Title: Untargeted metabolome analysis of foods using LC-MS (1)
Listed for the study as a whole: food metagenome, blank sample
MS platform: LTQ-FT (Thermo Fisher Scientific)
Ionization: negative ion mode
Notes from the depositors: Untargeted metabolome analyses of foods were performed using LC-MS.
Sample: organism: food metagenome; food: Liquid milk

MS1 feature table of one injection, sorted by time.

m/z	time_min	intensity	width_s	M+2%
1092.642	10.63	4.2e4	14	52
754.762	10.63	3.0e4	12	-
694.764	10.63	3.0e4	12	-
746.777	10.63	3.0e4	14	-
728.757	10.63	2.9e4	12	-
796.743	10.63	2.9e4	12	-
982.679	10.63	2.7e4	9	33
812.715	10.63	2.7e4	9	-
1176.601	10.63	2.6e4	12	64
864.728	10.63	2.4e4	12	-
652.784	10.67	2.7e5	16	23
584.799	10.67	2.2e5	14	26
736.743	10.67	2.0e5	14	27
500.839	10.67	1.7e5	16	-
820.702	10.67	1.6e5	12	-
668.758	10.67	1.5e5	16	36
956.673	10.67	1.4e5	14	41
888.688	10.67	1.4e5	12	44
752.717	10.67	1.3e5	12	-
600.772	10.67	1.2e5	14	-
432.853	10.67	1.0e5	19	-
516.813	10.67	9.9e4	16	-
904.661	10.67	8.8e4	12	-
972.646	10.67	8.8e4	12	-
1040.632	10.67	8.1e4	12	52
264.933	10.67	7.4e4	21	-
822.700	10.67	6.7e4	14	-
684.731	10.67	6.3e4	14	-
836.676	10.67	6.1e4	12	-
988.620	10.67	5.3e4	12	-
448.827	10.67	5.0e4	14	-
1108.615	10.67	4.5e4	14	-
974.644	10.67	4.3e4	12	-
1056.605	10.67	4.1e4	12	-
768.690	10.67	3.9e4	14	-
1124.591	10.67	3.8e4	9	-
906.660	10.67	3.6e4	12	-
838.674	10.67	3.1e4	12	-
762.749	10.67	3.1e4	12	-
990.618	10.67	3.0e4	12	-
502.838	10.67	2.9e4	23	-
686.729	10.67	2.8e4	12	-
1126.589	10.67	2.7e4	7	-
880.701	10.67	2.6e4	9	-
915.694	10.67	2.5e4	7	-
990.666	10.67	2.4e4	9	-
690.542	10.71	4.6e4	7	-
613.817	10.71	4.5e4	14	-
922.632	10.71	2.5e4	9	-
658.740	10.75	9.2e4	17	-
726.725	10.75	7.7e4	15	-
810.685	10.75	7.0e4	15	-
642.767	10.75	6.8e4	15	-
962.629	10.75	5.8e4	15	-
1030.614	10.75	5.5e4	15	-
878.670	10.75	5.2e4	15	-
894.643	10.75	5.0e4	17	-
1046.587	10.75	4.8e4	15	-
946.655	10.75	4.7e4	15	-
710.752	10.75	4.6e4	15	-
794.711	10.75	4.6e4	15	-
789.185	10.75	3.1e4	18	-
828.655	10.75	2.8e4	17	-
862.697	10.75	2.8e4	13	-
812.683	10.75	2.7e4	15	-
590.755	10.78	9.6e4	15	-
506.796	10.78	6.9e4	13	-
748.656	10.78	6.1e4	9	-
732.682	10.78	5.1e4	9	-
680.670	10.78	5.0e4	9	-
422.836	10.78	4.9e4	15	-
648.723	10.78	4.7e4	9	-
438.809	10.78	4.7e4	15	-
370.823	10.78	4.6e4	13	-
558.808	10.78	4.3e4	13	-
286.863	10.78	3.9e4	9	-
900.601	10.78	3.6e4	9	-
496.778	10.78	3.5e4	9	-
270.889	10.78	3.5e4	15	-
338.876	10.78	3.4e4	13	-
626.793	10.78	2.7e4	13	-
596.711	10.82	7.2e4	9	-
580.738	10.82	5.9e4	9	-
816.641	10.82	5.4e4	9	-
664.697	10.82	5.4e4	11	-
512.752	10.82	5.1e4	9	-
354.849	10.82	4.6e4	13	-
612.685	10.82	4.5e4	9	-
832.614	10.82	4.4e4	11	-
490.822	10.82	4.4e4	13	-
764.629	10.82	4.2e4	11	-
528.725	10.82	4.2e4	9	-
754.611	10.82	3.7e4	9	-
822.597	10.82	3.5e4	9	-
1085.328	10.82	3.4e4	9	-
884.626	10.82	3.3e4	11	-
716.708	10.82	3.1e4	9	-
428.792	10.82	3.0e4	9	-
564.764	10.82	3.0e4	9	-
454.783	10.82	2.9e4	17	-
916.573	10.82	2.9e4	9	-
696.644	10.82	2.9e4	11	-
608.726	10.82	2.8e4	9	-
750.653	10.82	2.8e4	9	-
686.626	10.82	2.6e4	9	-
770.585	10.82	2.6e4	9	-
444.765	10.82	2.5e4	9	-
838.571	10.82	2.5e4	9	-
574.782	10.86	8.1e4	15	-
674.714	10.86	7.5e4	15	-
742.699	10.86	5.8e4	17	-
522.769	10.86	5.4e4	17	-
690.687	10.86	3.7e4	17	-
910.618	10.86	3.3e4	15	-
968.586	10.86	3.1e4	11	-
394.586	10.86	2.6e4	13	-
676.711	10.86	2.6e4	17	-
606.729	10.89	6.0e4	17	-
826.658	10.89	5.7e4	15	-
758.673	10.89	5.3e4	17	-
978.603	10.89	4.0e4	17	-
980.601	10.89	3.1e4	17	-
1062.560	10.89	2.9e4	19	-
842.632	10.89	2.8e4	17	-
964.628	10.89	2.7e4	15	-
333.057	10.93	1.2e5	10	-
421.071	10.93	1.1e5	13	-
568.825	10.93	9.9e4	12	-
613.802	10.93	8.0e4	34	-
690.524	10.93	6.3e4	10	-
789.165	10.93	5.5e4	24	-
789.154	10.93	4.0e4	13	-
994.575	10.93	3.5e4	17	-
568.963	10.93	3.2e4	8	-
636.948	10.93	3.0e4	12	-
424.937	10.93	2.8e4	13	-
926.592	10.93	2.8e4	30	-
622.701	10.93	2.8e4	15	-
1048.585	10.93	2.6e4	15	-
552.989	10.93	2.6e4	8	-
830.902	10.93	2.5e4	6	-
573.017	10.93	2.5e4	12	-
652.784	10.96	1.1e5	14	-
500.839	10.96	9.0e4	16	-
804.728	10.96	8.0e4	14	-
720.770	10.96	7.6e4	14	-
636.811	10.96	6.6e4	12	-
888.688	10.96	6.5e4	14	-
972.647	10.96	6.5e4	14	-
788.755	10.96	5.1e4	12	-
872.713	10.96	4.1e4	14	-
956.672	10.96	3.4e4	14	-
720.907	10.96	3.2e4	8	-
652.921	10.96	2.9e4	8	-
788.893	10.96	2.6e4	10	-
450.825	10.96	2.4e4	16	-
736.743	11.00	1.2e5	14	36
752.716	11.00	1.1e5	14	-
836.675	11.00	8.9e4	14	-
259.021	11.00	6.4e4	10	-
668.854	11.00	6.0e4	8	-
752.812	11.00	5.5e4	10	-
972.742	11.00	5.0e4	8	-
988.715	11.00	5.0e4	10	-
820.798	11.00	4.9e4	10	-
494.927	11.00	4.8e4	8	-
888.784	11.00	3.4e4	8	-
410.968	11.00	3.3e4	8	-
646.872	11.00	3.2e4	10	-
1056.604	11.00	3.1e4	10	-
1056.700	11.00	2.7e4	8	-
1024.655	11.00	2.7e4	10	-
342.981	11.00	2.6e4	12	-
462.097	11.00	2.5e4	8	-
652.880	11.00	2.5e4	10	-
1088.644	11.00	2.5e4	8	-
600.772	11.03	1.4e5	16	41
584.799	11.03	1.3e5	16	-
668.757	11.03	1.1e5	16	-
820.702	11.03	1.1e5	14	-
684.731	11.03	1.1e5	16	-
432.853	11.03	9.7e4	16	-
904.661	11.03	7.2e4	14	52
836.771	11.03	6.8e4	10	-
768.786	11.03	6.1e4	10	-
684.826	11.03	5.6e4	10	-
852.745	11.03	5.3e4	8	-
1004.688	11.03	5.0e4	8	-
920.634	11.03	5.0e4	12	-
578.887	11.03	5.0e4	12	-
600.868	11.03	4.9e4	10	-
988.619	11.03	4.5e4	14	-
700.800	11.03	4.4e4	8	-
920.730	11.03	4.4e4	8	-
736.839	11.03	4.3e4	8	-
562.913	11.03	4.3e4	10	-
686.729	11.03	4.3e4	16	-
904.758	11.03	4.2e4	8	-
616.842	11.03	4.2e4	8	-
754.714	11.03	4.1e4	16	-
936.704	11.03	4.1e4	8	-
922.632	11.03	4.0e4	14	-
670.755	11.03	4.0e4	14	-
1072.673	11.03	3.9e4	8	-
838.673	11.03	3.8e4	14	-
1040.629	11.03	3.7e4	12	-
1004.592	11.03	3.6e4	12	-
518.811	11.03	3.4e4	16	-
854.647	11.03	3.4e4	12	-
784.760	11.03	3.3e4	8	-
1072.578	11.03	3.2e4	10	-
1020.661	11.03	2.9e4	12	-
990.617	11.03	2.9e4	14	-
426.941	11.03	2.8e4	10	-
770.783	11.03	2.6e4	10	-
327.007	11.03	2.5e4	8	-
516.813	11.07	9.6e4	18	-
768.690	11.07	9.4e4	14	41
448.827	11.07	9.3e4	16	-
532.786	11.07	9.2e4	14	-
364.867	11.07	9.1e4	16	-
690.545	11.07	8.4e4	10	-
280.906	11.07	6.1e4	18	-
852.649	11.07	5.8e4	14	-
793.838	11.07	5.5e4	8	-
552.440	11.07	5.3e4	16	-
613.829	11.07	4.9e4	14	-
936.608	11.07	4.3e4	12	-
938.604	11.07	3.4e4	10	-
424.961	11.07	3.3e4	16	-
1006.591	11.07	3.1e4	12	-
861.824	11.07	2.7e4	10	-
534.784	11.07	2.7e4	14	-
657.866	11.10	1.1e5	10	-
616.746	11.10	1.0e5	12	-
725.852	11.10	1.0e5	8	-
741.826	11.10	9.3e4	10	-
619.912	11.10	9.1e4	10	-
809.811	11.10	8.4e4	8	-
535.953	11.10	7.4e4	10	-
641.893	11.10	7.3e4	8	-
789.187	11.10	6.2e4	10	-
700.704	11.10	6.0e4	14	-
368.033	11.10	5.9e4	8	-
573.908	11.10	5.8e4	10	-
893.771	11.10	5.6e4	8	-
451.993	11.10	5.2e4	10	-
380.840	11.10	5.2e4	14	-
603.939	11.10	5.0e4	8	-
877.796	11.10	5.0e4	8	-
977.729	11.10	4.9e4	8	-
961.755	11.10	4.8e4	8	-
784.663	11.10	4.7e4	12	-
709.879	11.10	4.6e4	8	-
993.701	11.10	4.1e4	8	-
618.743	11.10	3.9e4	16	-
502.218	11.10	3.8e4	10	-
296.880	11.10	3.7e4	16	-
743.824	11.10	3.5e4	6	-
811.809	11.10	3.5e4	8	-
557.934	11.10	2.9e4	8	-
1063.684	11.10	2.8e4	6	-
786.661	11.10	2.8e4	10	-
659.864	11.10	2.7e4	10	-
979.727	11.10	2.7e4	6	-
870.620	11.10	2.7e4	10	-
868.622	11.10	2.4e4	10	-
467.967	11.13	9.6e4	10	-
613.814	11.13	9.0e4	16	-
690.537	11.13	8.9e4	12	-
551.926	11.13	7.8e4	8	-
384.007	11.13	7.6e4	12	-
825.784	11.13	7.5e4	10	-
673.840	11.13	6.1e4	8	-
635.885	11.13	5.6e4	10	-
464.800	11.13	5.4e4	12	-
424.953	11.13	5.1e4	10	-
548.760	11.13	3.8e4	10	-
632.719	11.13	3.8e4	8	-
589.881	11.13	3.5e4	8	-
774.655	11.13	3.3e4	10	-
505.922	11.13	3.1e4	8	-
587.923	11.13	3.0e4	8	-
709.837	11.16	4.9e4	8	-
793.796	11.16	4.7e4	8	-
603.897	11.16	4.5e4	8	-
966.113	11.16	3.6e4	38	-
687.855	11.16	3.4e4	8	-
671.881	11.16	3.2e4	8	-
460.355	11.16	3.1e4	31	-
435.978	11.20	6.3e4	8	-
519.937	11.20	5.1e4	8	-
716.155	11.20	4.3e4	12	-
1348.902	11.20	2.7e4	71	-
690.510	11.24	8.2e4	27	-
613.782	11.24	6.6e4	12	-
552.413	11.24	5.4e4	21	-
1380.961	11.24	3.8e4	21	-
549.161	11.24	3.7e4	12	-
424.928	11.24	3.5e4	12	-
1104.789	11.24	2.7e4	21	-
632.196	11.27	4.7e5	12	5
730.169	11.27	1.9e5	8	-
398.022	11.27	1.7e5	10	-
421.062	11.27	1.6e5	10	-
819.145	11.27	1.0e5	6	-
601.098	11.27	9.3e4	8	-
690.499	11.27	6.9e4	16	-
471.071	11.27	2.4e4	8	-
642.156	11.30	3.6e6	9	3
537.056	11.30	1.6e6	7	3
556.158	11.30	1.1e6	9	-
974.303	11.30	6.0e5	7	14
300.047	11.30	5.2e5	12	-
879.164	11.30	4.2e5	6	-
601.131	11.30	3.8e5	13	4
654.133	11.30	1.9e5	7	-
996.239	11.30	1.6e5	6	-
943.238	11.30	1.5e5	9	-
740.131	11.30	1.4e5	7	-
613.792	11.30	8.3e4	14	-
571.122	11.30	5.6e4	8	-
804.204	11.30	5.4e4	10	-
214.048	11.30	5.3e4	9	-
424.936	11.30	4.3e4	25	-
460.347	11.30	3.5e4	16	-
763.169	11.30	3.3e4	7	-
583.121	11.30	2.5e4	9	-
562.509	11.30	2.5e4	86	-
781.188	11.33	9.3e6	8	6
1123.295	11.33	7.5e5	8	11
587.152	11.33	3.3e5	8	-
1294.347	11.33	2.9e5	6	-
984.263	11.33	2.9e5	8	14
513.117	11.33	2.8e5	8	-
898.265	11.33	1.2e5	8	-
379.079	11.33	1.0e5	8	-
1123.797	11.33	8.6e4	6	-
527.097	11.33	6.6e4	8	-
675.166	11.33	5.9e4	9	-
245.042	11.33	4.1e4	9	-
763.181	11.33	4.1e4	9	-
1005.294	11.33	3.6e4	9	-
333.057	11.33	3.4e4	11	-
585.137	11.33	3.0e4	11	-
439.081	11.36	8.2e6	11	2
1074.309	11.36	5.4e5	9	-
1245.362	11.36	2.0e5	9	-
1416.914	11.36	1.0e5	9	-
903.256	11.36	8.8e4	9	-
1465.395	11.36	6.0e4	9	-
683.215	11.39	1.1e6	15	5
1071.327	11.39	1.1e5	11	12
179.055	11.39	4.1e4	17	-
729.219	11.43	5.3e6	15	6
387.111	11.43	4.0e6	13	2
341.106	11.43	5.2e5	15	-
1025.322	11.43	6.9e4	11	-
1367.426	11.43	2.6e4	11	-
179.055	11.46	3.3e4	22	-
667.292	11.46	2.6e4	26	-
653.277	11.46	2.5e4	20	-
161.045	11.49	2.6e4	13	-
378.080	11.55	3.7e4	10	-
377.093	11.55	3.4e4	30	-
377.088	11.59	8.6e4	28	-
377.072	11.59	6.7e4	30	-
377.076	11.59	5.6e4	10	-
986.316	11.59	4.2e4	14	-
377.082	11.62	1.8e7	30	31
381.084	11.62	7.8e4	23	-
380.090	11.62	3.4e4	26	-
552.424	11.62	3.1e4	35	-
379.069	11.62	2.7e4	10	-
394.590	11.66	4.3e4	59	-
460.352	11.66	3.2e4	27	-
502.202	11.66	3.0e4	16	-
1064.299	11.69	3.1e4	24	-
644.210	11.69	2.9e4	16	-
1343.861	11.69	2.8e4	73	-
1061.299	11.73	2.3e5	24	33
719.172	11.73	1.8e5	29	54
1403.402	11.73	1.2e5	15	-
719.162	11.73	8.6e4	29	-
962.235	11.73	7.4e4	82	-
562.069	11.73	6.9e4	80	-
967.413	11.73	6.7e4	80	-
580.159	11.73	5.8e4	29	28
1127.626	11.73	5.3e4	28	-
675.746	11.73	5.1e4	76	-
673.215	11.73	4.9e4	77	-
902.254	11.73	4.7e4	19	-
563.832	11.73	4.6e4	78	-
613.765	11.73	4.3e4	13	-
424.924	11.73	4.2e4	13	-
1125.861	11.73	4.0e4	30	-
920.643	11.73	3.7e4	21	-
394.570	11.73	3.4e4	15	-
483.720	11.73	3.4e4	71	-
559.445	11.73	3.3e4	76	-
